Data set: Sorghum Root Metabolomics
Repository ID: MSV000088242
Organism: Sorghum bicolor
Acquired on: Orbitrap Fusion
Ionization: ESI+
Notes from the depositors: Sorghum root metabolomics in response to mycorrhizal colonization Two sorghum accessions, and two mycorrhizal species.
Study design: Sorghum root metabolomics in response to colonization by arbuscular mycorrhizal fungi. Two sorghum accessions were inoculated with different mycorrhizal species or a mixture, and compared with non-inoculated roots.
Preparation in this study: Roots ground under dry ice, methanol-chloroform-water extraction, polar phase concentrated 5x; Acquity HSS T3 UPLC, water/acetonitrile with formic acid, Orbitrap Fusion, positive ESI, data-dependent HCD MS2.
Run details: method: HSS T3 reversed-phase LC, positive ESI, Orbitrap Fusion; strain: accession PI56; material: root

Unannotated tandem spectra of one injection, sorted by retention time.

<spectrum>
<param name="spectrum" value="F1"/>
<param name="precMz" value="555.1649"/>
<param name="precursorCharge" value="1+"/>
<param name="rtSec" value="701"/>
<mz_values>121.0278 255.0648 268.0724 269.0805 295.0962 299.0912 388.0936 401.1026 417.0968 555.1646</mz_values>
<intensity_values>28 18 8 50 51 48 12 12 100 22</intensity_values>
</spectrum>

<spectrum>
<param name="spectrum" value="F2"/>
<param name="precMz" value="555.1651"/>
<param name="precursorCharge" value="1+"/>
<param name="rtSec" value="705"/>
<mz_values>121.0281 255.0650 268.0726 269.0807 295.0964 299.0914 387.0874 388.0944 419.1119 555.1632</mz_values>
<intensity_values>46 29 17 95 100 98 12 21 33 41</intensity_values>
</spectrum>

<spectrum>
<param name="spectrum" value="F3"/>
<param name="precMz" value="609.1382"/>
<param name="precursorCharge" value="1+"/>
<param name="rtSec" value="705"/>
<mz_values>121.0275 189.9309 337.0248 337.0705 363.0469 369.0966 413.1045 457.0944 489.1130 526.2509</mz_values>
<intensity_values>16 2 5 82 3 100 3 4 5 3</intensity_values>
</spectrum>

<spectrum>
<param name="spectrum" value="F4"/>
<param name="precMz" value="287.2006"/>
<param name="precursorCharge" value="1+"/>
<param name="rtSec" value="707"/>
<mz_values>87.0639 91.0382 122.0310 190.1589 216.1752 217.1818 218.1905 227.2189 254.0060</mz_values>
<intensity_values>2 2 3 100 2 2 9 2 2</intensity_values>
</spectrum>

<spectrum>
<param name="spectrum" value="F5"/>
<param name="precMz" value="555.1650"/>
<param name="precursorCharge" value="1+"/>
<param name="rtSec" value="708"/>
<mz_values>121.0282 255.0654 268.0732 269.0810 283.0596 295.0971 299.0918 388.0948 419.1148 555.1658</mz_values>
<intensity_values>39 45 22 86 13 88 100 19 18 49</intensity_values>
</spectrum>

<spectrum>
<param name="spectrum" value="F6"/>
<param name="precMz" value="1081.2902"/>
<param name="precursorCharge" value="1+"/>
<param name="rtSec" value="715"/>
<mz_values>121.0279 255.0648 269.0811 295.0959 398.1155 415.1166 421.1274 523.1389 659.2393 864.1420</mz_values>
<intensity_values>71 100 10 65 10 33 16 11 6 6</intensity_values>
</spectrum>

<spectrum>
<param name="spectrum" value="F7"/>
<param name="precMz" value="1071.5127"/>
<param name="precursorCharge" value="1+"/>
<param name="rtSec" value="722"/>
<mz_values>244.2407 299.1976 402.1421 443.2372 461.2505 503.1747 503.2611 503.3476 511.4214 547.2511</mz_values>
<intensity_values>3 10 3 3 18 4 100 3 3 71</intensity_values>
</spectrum>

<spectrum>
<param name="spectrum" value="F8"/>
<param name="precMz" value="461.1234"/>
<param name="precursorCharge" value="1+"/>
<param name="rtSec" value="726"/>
<mz_values>121.0280 140.8253 205.0122 281.0456 297.0746 299.0543 325.0723 425.1024 435.8821</mz_values>
<intensity_values>100 3 4 4 4 8 6 8 4</intensity_values>
</spectrum>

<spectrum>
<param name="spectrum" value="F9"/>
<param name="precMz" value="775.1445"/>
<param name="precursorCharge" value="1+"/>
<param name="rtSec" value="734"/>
<mz_values>255.0629 383.0919 401.0653 654.1152 655.1232 655.2485 713.3872 731.3975 757.1335 775.1445</mz_values>
<intensity_values>5 6 14 16 100 3 5 3 11 9</intensity_values>
</spectrum>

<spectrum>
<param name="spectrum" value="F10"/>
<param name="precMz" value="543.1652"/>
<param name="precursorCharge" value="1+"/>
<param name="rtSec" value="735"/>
<mz_values>149.0601 255.0654 269.0810 281.0810 282.0887 323.0934 407.1126 417.1331</mz_values>
<intensity_values>1 100 2 85 2 1 6 23</intensity_values>
</spectrum>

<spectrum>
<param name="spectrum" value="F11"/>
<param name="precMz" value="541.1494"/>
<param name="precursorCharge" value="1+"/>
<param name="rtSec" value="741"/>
<mz_values>121.0280 135.0434 214.0367 255.0655 269.0807 281.0807 383.0875 401.0999 421.1282</mz_values>
<intensity_values>100 6 4 18 95 75 6 5 5</intensity_values>
</spectrum>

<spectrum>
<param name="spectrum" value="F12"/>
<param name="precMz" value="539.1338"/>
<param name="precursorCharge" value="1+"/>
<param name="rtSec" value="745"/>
<mz_values>121.0276 255.0649 269.0811 285.0394 285.0756 387.0836 399.0865 400.0945 401.0620 539.1340</mz_values>
<intensity_values>7 39 6 2 81 3 100 82 5 47</intensity_values>
</spectrum>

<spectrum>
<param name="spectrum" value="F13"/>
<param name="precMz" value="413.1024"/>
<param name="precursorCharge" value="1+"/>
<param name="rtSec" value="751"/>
<mz_values>91.5835 115.7043 123.4505 141.3432 173.4987 173.5178 265.3380 365.5186 398.0766 413.1020</mz_values>
<intensity_values>4 4 4 3 10 17 3 4 5 100</intensity_values>
</spectrum>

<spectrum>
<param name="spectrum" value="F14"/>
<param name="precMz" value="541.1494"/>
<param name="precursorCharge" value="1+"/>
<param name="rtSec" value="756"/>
<mz_values>121.0280 122.0312 123.0341 269.0807 281.0474 281.0809 299.0516 402.0685 403.0751 523.1041</mz_values>
<intensity_values>100 12 5 61 7 42 4 5 7 4</intensity_values>
</spectrum>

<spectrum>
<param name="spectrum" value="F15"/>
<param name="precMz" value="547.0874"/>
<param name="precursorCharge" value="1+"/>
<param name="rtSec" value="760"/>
<mz_values>147.0437 229.8678 234.0832 245.2945 255.0661 257.0441 263.0549 368.1212 547.0871</mz_values>
<intensity_values>12 4 4 4 5 19 100 6 73</intensity_values>
</spectrum>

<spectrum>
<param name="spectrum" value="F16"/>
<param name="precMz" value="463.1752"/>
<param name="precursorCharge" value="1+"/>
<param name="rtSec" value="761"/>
<mz_values>96.9387 293.0802 417.1714 445.1628 463.1753</mz_values>
<intensity_values>6 10 22 19 100</intensity_values>
</spectrum>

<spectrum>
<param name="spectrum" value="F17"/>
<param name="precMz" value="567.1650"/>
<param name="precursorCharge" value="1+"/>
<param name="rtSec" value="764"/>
<mz_values>121.0279 325.1073 395.2289 496.7864 549.1498</mz_values>
<intensity_values>100 24 4 4 5</intensity_values>
</spectrum>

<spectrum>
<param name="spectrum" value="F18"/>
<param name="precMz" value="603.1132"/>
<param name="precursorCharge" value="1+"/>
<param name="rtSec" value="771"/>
<mz_values>153.0179 182.1549 291.8690 301.0355 358.3708 382.0282</mz_values>
<intensity_values>100 5 5 13 6 6</intensity_values>
</spectrum>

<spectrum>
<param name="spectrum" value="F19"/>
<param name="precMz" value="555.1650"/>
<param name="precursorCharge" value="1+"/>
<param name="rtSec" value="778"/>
<mz_values>121.0282 269.0809 269.1156 280.0707 295.0966 299.0922 398.1168 415.1175 435.1429 537.1510</mz_values>
<intensity_values>45 100 1 1 88 2 2 8 4 5</intensity_values>
</spectrum>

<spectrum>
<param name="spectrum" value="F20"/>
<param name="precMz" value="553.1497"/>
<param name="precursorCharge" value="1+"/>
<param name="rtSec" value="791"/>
<mz_values>134.0740 269.0805 271.2198 285.0757 290.7893 299.7664 413.1022 414.1096 454.9380 553.1489</mz_values>
<intensity_values>6 95 5 26 6 5 100 91 6 52</intensity_values>
</spectrum>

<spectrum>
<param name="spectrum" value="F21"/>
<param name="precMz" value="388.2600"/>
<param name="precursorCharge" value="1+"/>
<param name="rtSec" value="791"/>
<mz_values>125.0100 162.1670 304.2017 388.2594</mz_values>
<intensity_values>3 3 24 100</intensity_values>
</spectrum>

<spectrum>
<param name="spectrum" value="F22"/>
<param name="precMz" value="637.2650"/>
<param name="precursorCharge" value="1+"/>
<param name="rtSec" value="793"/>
<mz_values>320.1042 397.3543 457.2021 475.2117 528.8541 637.2642</mz_values>
<intensity_values>52 6 17 33 6 100</intensity_values>
</spectrum>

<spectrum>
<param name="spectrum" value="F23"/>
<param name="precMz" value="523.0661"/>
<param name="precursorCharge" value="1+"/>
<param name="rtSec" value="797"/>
<mz_values>121.0278 255.0637 269.0796 318.0522 333.0381 347.0536 374.0428 383.0904 384.0980 523.0646</mz_values>
<intensity_values>3 4 17 3 3 4 7 12 12 100</intensity_values>
</spectrum>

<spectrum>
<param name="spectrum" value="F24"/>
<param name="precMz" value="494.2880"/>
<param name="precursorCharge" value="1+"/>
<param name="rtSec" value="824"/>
<mz_values>156.0687 196.1325 258.0710 304.2633 322.2743</mz_values>
<intensity_values>2 4 2 17 100</intensity_values>
</spectrum>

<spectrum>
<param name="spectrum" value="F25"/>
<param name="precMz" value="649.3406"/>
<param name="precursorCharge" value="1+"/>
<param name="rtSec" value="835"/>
<mz_values>132.8911 156.9094 427.8263 487.2882 618.8255 626.2576 647.5386 649.3409</mz_values>
<intensity_values>4 3 4 42 5 4 5 100</intensity_values>
</spectrum>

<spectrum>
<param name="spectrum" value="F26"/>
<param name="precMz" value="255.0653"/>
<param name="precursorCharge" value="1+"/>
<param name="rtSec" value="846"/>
<mz_values>148.1217 228.9086 255.0650</mz_values>
<intensity_values>2 2 100</intensity_values>
</spectrum>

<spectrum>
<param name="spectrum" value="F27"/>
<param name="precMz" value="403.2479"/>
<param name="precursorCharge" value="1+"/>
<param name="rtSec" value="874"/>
<mz_values>266.2932 283.2628 284.2664 403.2485</mz_values>
<intensity_values>4 31 100 6</intensity_values>
</spectrum>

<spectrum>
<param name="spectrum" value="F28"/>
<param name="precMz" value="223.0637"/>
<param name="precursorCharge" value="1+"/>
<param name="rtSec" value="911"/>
<mz_values>94.0520 107.0854 109.1007 149.0221 209.0116</mz_values>
<intensity_values>100 90 83 65 97</intensity_values>
</spectrum>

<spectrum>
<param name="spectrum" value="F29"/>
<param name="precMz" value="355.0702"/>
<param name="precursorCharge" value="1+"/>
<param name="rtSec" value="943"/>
<mz_values>81.0697 91.0568 95.0850 109.1006 121.1011 161.1318 266.9997 268.9784 285.0096 303.0193</mz_values>
<intensity_values>4 44 5 4 4 3 6 20 100 9</intensity_values>
</spectrum>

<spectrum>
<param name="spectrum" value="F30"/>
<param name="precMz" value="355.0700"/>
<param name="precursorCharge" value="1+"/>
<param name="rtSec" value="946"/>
<mz_values>83.0848 91.0568 109.1010 266.9985 268.9784 284.9726 285.0095 285.0464 303.0203 308.9011</mz_values>
<intensity_values>2 52 3 6 19 3 100 3 13 2</intensity_values>
</spectrum>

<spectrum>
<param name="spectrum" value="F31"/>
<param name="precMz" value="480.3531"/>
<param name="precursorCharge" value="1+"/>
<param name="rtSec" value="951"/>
<mz_values>93.7225 173.5131 180.2735 308.2946 339.2889 410.2249</mz_values>
<intensity_values>5 62 6 100 59 5</intensity_values>
</spectrum>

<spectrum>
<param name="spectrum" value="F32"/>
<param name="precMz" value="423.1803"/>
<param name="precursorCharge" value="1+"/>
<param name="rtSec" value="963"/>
<mz_values>100.9106 110.9477 157.8189 308.0686 309.0758 363.1600 423.1803</mz_values>
<intensity_values>4 4 4 14 44 19 100</intensity_values>
</spectrum>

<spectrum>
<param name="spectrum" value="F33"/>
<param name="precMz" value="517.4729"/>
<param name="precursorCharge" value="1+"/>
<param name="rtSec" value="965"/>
<mz_values>123.1163 133.9081 259.0227 378.3368 444.3840 517.4734</mz_values>
<intensity_values>52 6 5 28 100 52</intensity_values>
</spectrum>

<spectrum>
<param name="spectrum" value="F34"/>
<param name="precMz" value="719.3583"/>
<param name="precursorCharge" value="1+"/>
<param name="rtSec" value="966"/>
<mz_values>83.0601 147.1173 239.0470 337.0243 393.0869 420.1453 469.1176 525.1807 581.2431 637.3058</mz_values>
<intensity_values>4 5 5 37 40 3 19 84 100 5</intensity_values>
</spectrum>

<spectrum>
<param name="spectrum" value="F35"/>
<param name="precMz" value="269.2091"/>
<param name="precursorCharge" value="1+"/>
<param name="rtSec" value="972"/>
<mz_values>226.0623 254.0574</mz_values>
<intensity_values>100 99</intensity_values>
</spectrum>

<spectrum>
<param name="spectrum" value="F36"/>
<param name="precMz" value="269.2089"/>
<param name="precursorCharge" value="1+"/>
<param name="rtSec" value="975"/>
<mz_values>135.8273 226.0623 254.0574</mz_values>
<intensity_values>9 68 100</intensity_values>
</spectrum>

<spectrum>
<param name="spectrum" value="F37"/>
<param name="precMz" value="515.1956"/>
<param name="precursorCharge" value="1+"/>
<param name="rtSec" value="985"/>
<mz_values>83.0882 209.9283 296.3132 515.1959</mz_values>
<intensity_values>4 5 4 100</intensity_values>
</spectrum>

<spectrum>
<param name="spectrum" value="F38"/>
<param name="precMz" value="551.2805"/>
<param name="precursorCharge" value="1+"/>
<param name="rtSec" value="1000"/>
<mz_values>119.9953 160.9817 202.9915 221.0041 251.0519 263.1113 301.2122 533.2682 551.2809</mz_values>
<intensity_values>5 17 7 7 7 5 24 20 100</intensity_values>
</spectrum>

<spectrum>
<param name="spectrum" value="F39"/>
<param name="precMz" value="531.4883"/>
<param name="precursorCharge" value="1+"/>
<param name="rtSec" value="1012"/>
<mz_values>100.9200 121.8568 123.1163 278.1653 352.8837 392.3519 458.3996 531.4883</mz_values>
<intensity_values>4 4 30 4 5 29 100 25</intensity_values>
</spectrum>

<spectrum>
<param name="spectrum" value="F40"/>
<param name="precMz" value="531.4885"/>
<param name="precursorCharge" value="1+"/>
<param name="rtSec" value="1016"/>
<mz_values>88.0177 123.1164 129.1573 392.3520 458.3998 531.4899</mz_values>
<intensity_values>3 31 4 29 100 28</intensity_values>
</spectrum>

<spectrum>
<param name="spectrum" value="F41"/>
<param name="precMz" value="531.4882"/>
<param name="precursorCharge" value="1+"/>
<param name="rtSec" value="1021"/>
<mz_values>123.1164 246.2755 392.3517 458.3999 531.4886</mz_values>
<intensity_values>30 5 24 100 30</intensity_values>
</spectrum>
